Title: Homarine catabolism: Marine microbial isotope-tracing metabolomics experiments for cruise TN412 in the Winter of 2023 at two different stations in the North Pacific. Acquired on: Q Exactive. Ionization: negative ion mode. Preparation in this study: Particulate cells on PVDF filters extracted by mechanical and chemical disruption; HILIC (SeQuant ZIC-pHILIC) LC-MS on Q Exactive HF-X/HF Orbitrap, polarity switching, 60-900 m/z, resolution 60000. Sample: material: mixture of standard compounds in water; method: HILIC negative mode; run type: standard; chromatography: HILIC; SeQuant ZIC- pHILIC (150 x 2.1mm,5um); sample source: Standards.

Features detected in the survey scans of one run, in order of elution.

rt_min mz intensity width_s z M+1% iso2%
22.02 112.051 5.6e4 10 - - -
22.02 190.062 5.5e4 15 - - -
22.02 217.073 5.5e4 19 - - -
22.03 89.013 1.8e5 8 - - -
22.03 126.030 7.4e4 16 - - -
22.03 115.014 6.4e4 8 - - -
22.06 61.115 1.4e5 9 - - -
22.06 214.081 1.4e5 37 - - -
22.10 61.036 7.5e4 30 - - -
22.16 141.001 9.0e4 184 - - -
22.23 61.017 1.9e5 5 - - -
22.25 61.017 3.3e5 10 - - -
22.25 61.001 2.2e5 7 - - -
22.27 61.005 6.7e4 15 - - -
22.30 76.990 4.5e5 249 - - -
22.30 256.947 5.7e4 39 - - -
22.31 203.057 9.4e4 6 - - -
22.31 196.063 8.4e4 6 - - -
22.33 120.019 1.9e5 6 - - -
22.33 213.074 1.4e5 21 - - -
22.33 126.030 1.1e5 33 - - -
22.33 230.068 6.9e4 34 - - -
22.33 244.084 6.3e4 16 - - -
22.33 271.901 6.1e4 24 - - -
22.33 190.081 5.6e4 28 - - -
22.39 215.094 5.7e4 31 - - -
22.42 160.051 3.2e5 34 - - -
22.42 173.083 2.0e5 32 - - -
22.42 174.067 2.0e5 24 - - -
22.42 156.056 1.2e5 33 - - -
22.42 199.062 1.2e5 33 - - -
22.42 176.082 1.1e5 12 - - -
22.42 200.094 1.1e5 33 - - -
22.42 158.072 1.0e5 20 - - -
22.42 155.035 9.7e4 20 - - -
22.42 119.035 7.9e4 33 - - -
22.42 61.004 7.5e4 36 - - -
22.42 121.059 7.2e4 27 - - -
22.42 131.061 7.1e4 6 - - -
22.42 108.044 6.8e4 22 - - -
22.42 246.100 5.8e4 22 - - -
22.42 122.054 5.8e4 20 - - -
22.42 188.094 5.8e4 28 - - -
22.42 145.040 5.6e4 20 - - -
22.43 216.089 1.5e5 35 - - -
22.43 242.105 6.7e4 19 - - -
22.43 123.067 6.2e4 31 - - -
22.45 61.017 2.8e5 6 - - -
22.45 213.089 9.7e4 10 - - -
22.45 225.089 6.9e4 30 - - -
22.47 159.067 6.2e5 24 1 10 -
22.47 175.062 5.9e5 34 1 9 -
22.47 157.051 5.5e5 32 1 9 -
22.47 171.067 5.4e5 25 1 9 -
22.47 147.067 5.4e5 25 - - -
22.47 162.067 4.8e5 34 - - -
22.47 149.046 4.7e5 33 - - -
22.47 119.024 4.5e5 34 - - -
22.47 137.035 4.0e5 34 - - -
22.47 161.046 3.9e5 34 - - -
22.47 133.040 3.8e5 25 - - -
22.47 116.024 3.7e5 34 - - -
22.47 89.013 3.6e5 21 - - -
22.47 67.029 3.5e5 34 - - -
22.47 187.062 3.5e5 33 - - -
22.47 186.078 3.2e5 24 - - -
22.47 123.019 3.2e5 33 - - -
22.47 144.056 3.1e5 26 - - -
22.47 146.035 2.9e5 34 - - -
22.47 173.046 2.8e5 25 - - -
22.47 146.071 2.6e5 34 - - -
22.47 202.073 2.6e5 26 - - -
22.47 110.043 2.5e5 25 - - -
22.47 108.056 2.4e5 15 - - -
22.47 135.055 2.3e5 34 - - -
22.47 201.078 2.2e5 25 - - -
22.47 135.030 2.0e5 29 - - -
22.47 190.073 1.9e5 25 - - -
22.47 188.057 1.8e5 25 - - -
22.47 147.030 1.8e5 23 - - -
22.47 191.057 1.8e5 24 - - -
22.47 119.060 1.7e5 34 - - -
22.47 73.016 1.6e5 25 - - -
22.47 164.082 1.6e5 20 - - -
22.47 151.050 1.6e5 34 - - -
22.47 115.029 1.6e5 19 - - -
22.47 100.039 1.5e5 24 - - -
22.47 158.046 1.5e5 26 - - -
22.47 210.078 1.3e5 16 - - -
22.47 185.083 1.3e5 25 - - -
22.47 135.019 1.2e5 34 - - -
22.47 228.089 1.2e5 34 - - -
22.47 85.003 1.2e5 6 - - -
22.47 147.056 1.2e5 20 - - -
22.47 117.045 1.1e5 16 - - -
22.47 183.067 1.1e5 20 - - -
22.47 204.089 1.1e5 24 - - -
22.47 162.078 1.1e5 25 - - -
22.47 203.093 1.1e5 19 - - -
22.47 185.046 1.1e5 18 - - -
22.47 165.041 1.1e5 20 - - -
22.47 219.088 1.1e5 12 - - -
22.47 162.030 1.0e5 20 - - -
22.47 84.044 1.0e5 20 - - -
22.47 241.084 1.0e5 20 - - -
22.47 255.100 9.7e4 18 - - -
22.47 217.073 9.5e4 22 - - -
22.47 237.089 9.5e4 6 - - -
22.47 143.035 9.4e4 34 - - -
22.47 176.057 9.4e4 37 - - -
22.47 96.044 9.0e4 17 - - -
22.47 229.084 8.8e4 18 - - -
22.47 230.105 8.6e4 24 - - -
22.47 243.100 8.6e4 12 - - -
22.47 109.003 8.5e4 8 - - -
22.47 135.038 7.7e4 30 - - -
22.47 211.073 7.5e4 23 - - -
22.47 192.077 7.2e4 34 - - -
22.47 119.048 6.0e4 24 - - -
22.47 194.057 6.0e4 30 - - -
22.47 137.071 5.9e4 20 - - -
22.47 239.105 5.9e4 10 - - -
22.47 215.068 5.9e4 11 - - -
22.47 271.901 5.6e4 8 - - -
22.47 201.089 5.5e4 18 - - -
22.48 124.051 6.2e5 31 - - -
22.48 98.024 5.9e5 39 - - -
22.48 121.040 5.8e5 18 1 11 -
22.48 108.019 5.7e5 20 - - -
22.48 125.035 5.5e5 25 - - -
22.48 97.040 4.9e5 38 - - -
22.48 111.019 4.8e5 29 - - -
22.48 111.055 4.4e5 27 - - -
22.48 69.008 4.4e5 28 - - -
22.48 138.066 4.0e5 31 - - -
22.48 152.046 3.5e5 27 - - -
22.48 189.078 3.3e5 31 - - -
22.48 177.078 3.2e5 27 - - -
22.48 166.061 3.1e5 33 - - -
22.48 113.035 3.0e5 30 - - -
22.48 140.046 2.6e5 30 - - -
22.48 120.019 2.4e5 21 - - -
22.48 96.056 2.3e5 27 - - -
22.48 98.035 2.3e5 30 - - -
22.48 150.030 2.1e5 36 - - -
22.48 134.071 2.0e5 24 - - -
22.48 178.062 1.9e5 30 - - -
22.48 94.004 1.9e5 14 - - -
22.48 117.020 1.8e5 18 - - -
22.48 104.024 1.7e5 20 - - -
22.48 179.057 1.7e5 34 - - -
22.48 110.024 1.7e5 21 - - -
22.48 151.062 1.6e5 24 - - -
22.48 127.050 1.6e5 38 - - -
22.48 79.029 1.6e5 19 - - -
22.48 205.073 1.5e5 33 - - -
22.48 154.061 1.3e5 25 - - -
22.48 142.040 1.2e5 26 - - -
22.48 115.014 1.2e5 10 - - -
22.48 141.030 1.2e5 30 - - -
22.48 191.093 1.2e5 22 - - -
22.48 72.992 1.2e5 18 - - -
22.48 159.030 1.1e5 11 - - -
22.48 182.056 9.9e4 26 - - -
22.48 93.045 9.7e4 34 - - -
22.48 180.077 9.6e4 27 - - -
22.48 174.078 9.4e4 29 - - -
22.48 85.040 9.1e4 20 - - -
22.48 177.041 8.8e4 21 - - -
22.48 155.045 8.0e4 20 - - -
22.48 178.073 7.7e4 28 - - -
22.48 64.018 7.3e4 16 - - -
22.48 167.057 7.0e4 41 - - -
22.48 217.084 7.0e4 9 - - -
22.48 181.073 6.8e4 26 - - -
22.48 207.088 6.7e4 42 - - -
22.48 218.105 6.6e4 19 - - -
22.48 146.046 6.3e4 28 - - -
22.48 139.014 5.7e4 24 - - -
22.53 193.073 1.6e5 27 - - -
22.53 166.952 6.1e4 32 - - -
22.55 92.013 6.6e4 41 - - -
22.55 163.051 6.0e4 41 - - -
22.56 130.040 6.2e5 4 - - -
22.56 122.071 1.0e5 13 - - -
22.56 137.054 8.3e4 35 - - -
22.56 63.999 7.2e4 96 - - -
22.56 221.068 6.3e4 16 - - -
22.56 119.043 5.6e4 34 - - -
22.58 107.043 4.8e5 19 - - -
22.58 139.050 2.7e5 25 - - -
22.58 138.030 2.6e5 33 - - -
22.58 161.082 1.5e5 26 - - -
22.58 137.046 1.5e5 33 - - -
22.58 184.062 1.5e5 24 - - -
22.58 176.046 1.5e5 34 - - -
22.58 94.040 1.4e5 21 - - -
22.58 135.067 1.4e5 25 - - -
22.58 165.077 1.4e5 34 - - -
22.58 97.003 1.3e5 20 - - -
22.58 160.062 1.2e5 26 - - -
22.58 158.035 1.2e5 25 - - -
22.58 146.054 1.1e5 25 - - -
22.58 132.019 1.1e5 24 - - -
22.58 149.035 1.0e5 38 - - -
22.58 95.060 9.9e4 33 - - -
22.58 148.062 9.1e4 22 - - -
22.58 168.077 8.5e4 39 - - -
22.58 112.051 8.3e4 26 - - -
22.58 164.065 7.5e4 22 - - -
22.58 234.099 5.9e4 20 - - -
22.58 149.082 5.6e4 20 - - -
22.59 172.062 2.4e5 29 - - -
22.59 96.959 2.0e5 5 - - -
22.59 220.084 8.0e4 34 - - -
22.59 226.073 7.1e4 25 - - -
22.59 126.019 5.9e4 41 - - -
22.61 130.040 5.8e5 17 - - -
22.61 200.057 1.2e5 28 - - -
22.61 169.051 9.8e4 25 - - -
22.61 61.027 6.3e4 31 - - -
22.61 170.047 5.9e4 22 - - -
22.61 80.916 5.6e4 12 - - -
22.62 121.051 5.7e5 4 - - -
22.62 61.017 1.9e5 6 - - -
22.62 198.078 1.7e5 28 - - -
22.62 199.073 6.1e4 22 - - -
22.65 95.024 6.0e5 17 - - -
22.65 76.969 7.2e4 38 - - -
22.65 189.041 6.5e4 22 - - -
22.67 76.003 1.8e5 7 - - -
22.67 116.034 9.3e4 7 - - -
22.67 136.014 8.2e4 31 - - -
22.67 83.032 7.9e4 19 - - -
22.67 164.057 7.0e4 26 - - -
22.67 96.032 6.9e4 18 - - -
22.67 66.017 6.7e4 17 - - -
22.68 135.944 4.0e5 33 - - -
22.72 61.001 2.8e5 17 - - -
22.72 213.074 1.4e5 11 - - -
22.73 61.001 4.0e5 84 - - -
22.75 76.990 4.5e5 8 - - -
22.75 117.020 1.1e5 9 - - -
22.75 144.019 6.9e4 35 - - -
22.79 139.062 6.6e4 15 - - -
22.82 229.084 5.8e4 27 - - -
22.92 107.037 7.2e4 7 - - -
22.93 271.901 7.3e4 5 - - -
22.95 61.017 2.2e5 10 - - -
22.95 61.004 5.6e4 7 - - -
23.06 214.081 1.3e5 92 - - -
23.09 61.001 2.8e5 10 - - -
23.15 213.074 1.2e5 6 - - -
23.18 326.875 5.9e4 16 - - -
23.19 61.003 8.7e4 15 - - -
23.21 166.952 6.9e4 29 - - -
23.24 82.029 6.0e5 4 - - -
23.24 107.024 5.8e5 18 - - -
23.26 133.984 2.8e5 92 - - -
23.27 75.993 5.5e5 418 1 7 -
23.29 98.024 5.0e5 20 - - -
23.29 84.990 5.8e4 15 - - -
23.30 61.017 3.2e5 6 - - -
23.30 150.959 1.1e5 42 - - -
23.30 61.018 1.1e5 9 - - -
23.30 250.922 8.6e4 16 - - -
23.32 96.959 2.1e5 13 - - -
23.33 197.807 9.4e4 8 - - -
23.33 195.810 8.4e4 7 - - -
23.35 134.981 2.9e5 487 - - -
23.36 222.930 8.4e4 45 - - -
23.36 61.036 7.2e4 30 - - -
23.39 195.052 5.8e4 18 - - -
23.41 207.052 5.9e4 14 - - -
23.42 101.035 1.1e5 23 - - -
23.44 164.939 6.3e4 40 - - -
23.45 137.046 1.5e5 18 - - -
23.45 117.020 1.1e5 16 - - -
23.47 126.030 1.8e5 12 - - -
23.52 75.008 4.2e5 36 - - -
23.52 124.014 5.8e4 15 - - -
23.53 121.040 5.8e5 22 - - -
23.56 116.927 3.7e5 124 - - -
23.56 149.962 8.9e4 88 - - -
23.56 107.037 5.5e4 8 - - -
23.59 99.019 5.4e5 23 - - -
23.59 117.020 1.1e5 9 - - -
23.61 169.051 6.1e4 35 - - -
23.64 97.040 5.5e5 27 - - -
23.64 96.008 5.0e5 20 - - -
23.64 165.066 5.5e4 17 - - -
23.67 220.084 5.6e4 43 - - -
23.70 114.019 3.6e5 21 - - -
23.70 134.981 2.5e5 49 - - -
23.72 191.093 7.0e4 6 - - -
23.73 93.008 5.3e5 33 - - -
23.73 96.959 2.3e5 6 - - -
23.76 94.992 3.4e5 134 - - -
23.76 176.082 6.0e4 5 - - -
23.78 153.041 6.4e4 14 - - -
23.78 92.026 6.4e4 11 - - -
23.78 234.099 5.5e4 10 - - -
23.81 99.019 6.2e5 12 - - -
23.81 139.062 5.7e4 39 - - -
23.82 131.035 4.0e5 57 - - -
23.82 61.017 3.8e5 4 - - -
23.82 158.072 5.9e4 20 - - -
23.82 204.053 5.8e4 19 - - -
23.82 68.024 5.7e4 11 - - -
23.85 61.017 3.7e5 7 - - -
23.87 80.964 5.6e5 132 - - -
23.87 190.918 8.1e4 32 - - -
23.87 164.939 6.7e4 22 - - -
23.87 171.138 5.5e4 32 - - -
23.88 75.993 4.9e5 43 - - -
23.88 96.969 9.0e4 59 - - -
23.88 61.036 7.8e4 37 - - -
23.88 263.912 6.2e4 9 - - -
23.88 165.049 5.6e4 6 - - -
23.90 93.033 2.7e5 42 - - -
23.91 197.807 1.2e5 9 - - -
23.91 118.941 6.4e4 19 - - -
23.93 195.810 1.1e5 8 - - -
23.93 180.958 6.6e4 9 - - -
23.93 80.013 6.5e4 31 - - -
23.93 176.082 6.2e4 7 - - -
23.96 215.057 6.1e4 31 - - -
23.97 61.001 3.0e5 10 - - -
23.97 87.019 1.6e5 29 - - -
23.99 230.068 1.0e5 10 - - -
24.00 61.998 1.0e5 19 - - -
24.02 213.074 1.4e5 20 - - -
24.02 214.081 1.3e5 30 - - -
24.02 61.027 7.8e4 92 - - -
24.02 223.083 7.2e4 46 - - -
24.02 80.000 6.1e4 35 - - -
24.02 233.068 5.9e4 19 - - -
24.04 76.990 4.9e5 5 - - -
24.04 96.019 1.5e5 68 - - -
24.04 106.016 9.3e4 22 - - -
24.04 162.078 5.9e4 24 - - -
24.05 84.019 3.6e5 93 - - -
24.05 163.025 6.4e4 65 - - -
24.05 272.925 5.9e4 16 - - -
24.05 210.052 5.7e4 18 - - -
24.05 81.008 5.6e4 26 - - -
24.05 159.040 5.6e4 56 - - -
24.07 183.052 5.5e4 15 - - -
24.08 90.009 4.3e5 38 - - -
24.08 116.024 3.5e5 79 - - -
24.08 110.043 3.0e5 70 - - -
24.08 165.066 9.3e4 14 - - -
24.08 199.062 9.1e4 45 - - -
24.08 82.016 7.1e4 17 - - -
24.08 174.078 6.9e4 24 - - -
24.08 246.100 6.8e4 24 - - -
24.08 156.056 6.1e4 10 - - -
24.08 63.999 5.9e4 16 - - -
24.08 107.011 5.6e4 11 - - -
24.10 89.013 2.2e5 51 - - -
24.10 128.034 1.8e5 64 - - -
24.10 208.072 7.1e4 27 - - -
24.10 244.084 6.8e4 54 - - -
24.10 78.918 6.5e4 49 - - -
24.10 83.993 6.3e4 95 - - -
24.10 132.029 6.1e4 7 - - -
24.11 94.029 4.9e5 40 - - -
24.11 98.035 3.7e5 89 - - -
24.11 165.049 7.0e4 30 - - -
24.11 174.041 6.0e4 34 - - -
24.13 114.019 5.4e5 30 - - -
24.13 67.029 4.1e5 79 - - -
24.13 123.030 1.4e5 65 - - -
24.13 84.044 1.1e5 7 - - -
24.13 174.030 8.4e4 27 - - -
24.13 148.014 7.8e4 29 - - -
24.13 103.029 7.1e4 30 - - -
24.13 151.014 6.7e4 21 - - -
24.13 164.057 6.2e4 33 - - -
24.13 145.040 5.9e4 70 - - -
24.13 84.021 5.7e4 14 - - -
24.14 72.992 5.6e5 36 - - -
24.14 85.003 5.5e5 34 - - -
24.14 100.039 2.7e5 46 - - -
24.14 112.039 2.7e5 80 - - -
24.14 88.003 1.4e5 60 - - -
24.14 80.013 9.5e4 9 - - -
24.14 80.024 5.8e4 52 - - -
24.14 112.027 5.7e4 44 - - -
24.16 153.030 2.5e5 79 - - -
24.16 120.027 5.9e4 26 - - -
24.16 178.025 5.7e4 52 - - -
24.17 140.046 5.8e5 82 - - -
24.17 123.019 5.8e5 70 - - -
24.17 94.029 5.4e5 33 - - -
24.17 82.040 4.3e5 53 - - -
24.17 97.003 3.2e5 61 - - -
24.17 112.003 2.2e5 26 - - -
24.17 147.056 8.5e4 17 - - -
24.17 117.030 7.6e4 38 - - -
